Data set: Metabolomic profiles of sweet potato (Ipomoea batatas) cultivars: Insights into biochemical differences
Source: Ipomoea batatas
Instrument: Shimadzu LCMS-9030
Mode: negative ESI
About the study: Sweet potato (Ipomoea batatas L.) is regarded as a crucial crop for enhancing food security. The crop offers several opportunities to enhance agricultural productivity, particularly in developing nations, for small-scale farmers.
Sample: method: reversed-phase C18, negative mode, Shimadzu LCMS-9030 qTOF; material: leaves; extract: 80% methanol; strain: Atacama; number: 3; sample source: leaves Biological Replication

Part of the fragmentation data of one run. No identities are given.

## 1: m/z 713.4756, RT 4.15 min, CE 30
peaks <- data.frame(mz = c(713.477, 677.495),
  intensity = c(100, 13))

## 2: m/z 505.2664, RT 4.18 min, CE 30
peaks <- data.frame(mz = c(300.029),
  intensity = c(100))

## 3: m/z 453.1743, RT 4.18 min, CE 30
peaks <- data.frame(mz = c(453.176, 374.109, 373.213, 329.221, 244.156, 203.083, 179.036, 161.046, 161.025, 135.047, 133.029, 116.051),
  intensity = c(30, 4, 50, 3, 8, 37, 5, 4, 100, 4, 12, 3))

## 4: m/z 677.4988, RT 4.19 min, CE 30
peaks <- data.frame(mz = c(677.498, 515.123, 451.328, 353.089),
  intensity = c(100, 13, 9, 11))

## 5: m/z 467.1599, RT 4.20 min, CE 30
peaks <- data.frame(mz = c(467.160, 421.208, 410.025, 377.117, 314.045, 289.166, 241.002, 161.025, 101.024),
  intensity = c(100, 4, 2, 2, 4, 3, 8, 4, 5))

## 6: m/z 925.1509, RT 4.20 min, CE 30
peaks <- data.frame(mz = c(409.119, 409.024, 329.065, 314.043),
  intensity = c(3, 100, 24, 5))

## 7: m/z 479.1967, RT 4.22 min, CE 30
peaks <- data.frame(mz = c(479.197, 256.997, 177.039, 152.763),
  intensity = c(100, 8, 10, 1))

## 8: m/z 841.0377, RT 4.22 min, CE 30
peaks <- data.frame(mz = c(431.005, 409.024, 329.068, 314.042),
  intensity = c(32, 100, 62, 9))

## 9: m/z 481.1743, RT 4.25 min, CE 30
peaks <- data.frame(mz = c(449.144, 191.055, 173.045, 152.997, 136.053, 135.046),
  intensity = c(28, 27, 100, 16, 23, 23))

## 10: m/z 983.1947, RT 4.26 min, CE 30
peaks <- data.frame(mz = c(410.030, 409.024, 329.067),
  intensity = c(3, 100, 29))

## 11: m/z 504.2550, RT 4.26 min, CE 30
peaks <- data.frame(mz = c(470.060),
  intensity = c(100))

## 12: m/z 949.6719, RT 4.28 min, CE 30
peaks <- data.frame(mz = c(949.675, 903.861, 903.669),
  intensity = c(15, 2, 100))

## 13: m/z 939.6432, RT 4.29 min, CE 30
peaks <- data.frame(mz = c(939.644, 903.662),
  intensity = c(100, 4))

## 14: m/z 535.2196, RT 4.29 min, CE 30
peaks <- data.frame(mz = c(535.220, 517.214, 517.195, 251.053, 221.048, 179.034, 161.024, 135.044, 133.030),
  intensity = c(31, 6, 2, 4, 5, 14, 100, 3, 8))

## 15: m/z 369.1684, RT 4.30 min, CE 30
peaks <- data.frame(mz = c(201.519, 201.149, 155.145),
  intensity = c(7, 100, 6))

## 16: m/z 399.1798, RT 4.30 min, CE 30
peaks <- data.frame(mz = c(199.134, 167.011),
  intensity = c(100, 5))

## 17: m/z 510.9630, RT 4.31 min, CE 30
peaks <- data.frame(mz = c(467.195, 431.006, 415.980, 313.036, 161.024, 135.046, 134.038),
  intensity = c(15, 100, 22, 29, 83, 9, 4))

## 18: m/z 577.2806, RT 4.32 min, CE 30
peaks <- data.frame(mz = c(531.282, 359.144, 191.056, 161.024, 149.045, 135.047, 131.034),
  intensity = c(59, 20, 100, 93, 66, 25, 19))

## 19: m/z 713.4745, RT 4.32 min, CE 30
peaks <- data.frame(mz = c(713.475, 677.499),
  intensity = c(100, 7))

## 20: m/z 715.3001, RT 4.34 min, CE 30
peaks <- data.frame(mz = c(715.292, 683.274, 651.251, 639.285, 607.255, 592.234, 591.226, 560.205, 546.190, 516.213, 456.195, 285.127),
  intensity = c(24, 100, 20, 57, 49, 35, 18, 35, 51, 17, 20, 13))

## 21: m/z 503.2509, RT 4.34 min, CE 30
peaks <- data.frame(mz = c(350.777),
  intensity = c(100))

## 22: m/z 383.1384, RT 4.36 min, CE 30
peaks <- data.frame(mz = c(383.139),
  intensity = c(100))

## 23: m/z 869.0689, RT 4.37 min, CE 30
peaks <- data.frame(mz = c(795.039, 445.025, 423.276, 423.039, 343.082),
  intensity = c(2, 21, 2, 100, 56))

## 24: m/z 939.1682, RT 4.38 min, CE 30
peaks <- data.frame(mz = c(423.039, 343.081, 193.267),
  intensity = c(100, 31, 2))

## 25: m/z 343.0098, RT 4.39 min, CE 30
peaks <- data.frame(mz = c(328.059, 313.035, 285.042, 270.017, 254.020, 242.024),
  intensity = c(12, 100, 12, 21, 8, 26))

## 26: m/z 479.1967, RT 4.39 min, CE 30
peaks <- data.frame(mz = c(479.197, 423.047, 256.998, 241.006, 225.005, 213.009, 177.040),
  intensity = c(100, 2, 39, 4, 3, 4, 25))

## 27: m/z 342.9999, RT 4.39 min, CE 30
peaks <- data.frame(mz = c(313.036, 269.047, 257.043, 254.020),
  intensity = c(100, 14, 5, 9))

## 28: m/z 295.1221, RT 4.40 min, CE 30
peaks <- data.frame(mz = c(215.167),
  intensity = c(100))

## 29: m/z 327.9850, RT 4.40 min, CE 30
peaks <- data.frame(mz = c(270.017, 242.023),
  intensity = c(100, 29))

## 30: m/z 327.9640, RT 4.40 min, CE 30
peaks <- data.frame(mz = c(313.038, 270.018, 269.043, 254.022, 242.019),
  intensity = c(88, 94, 59, 59, 100))
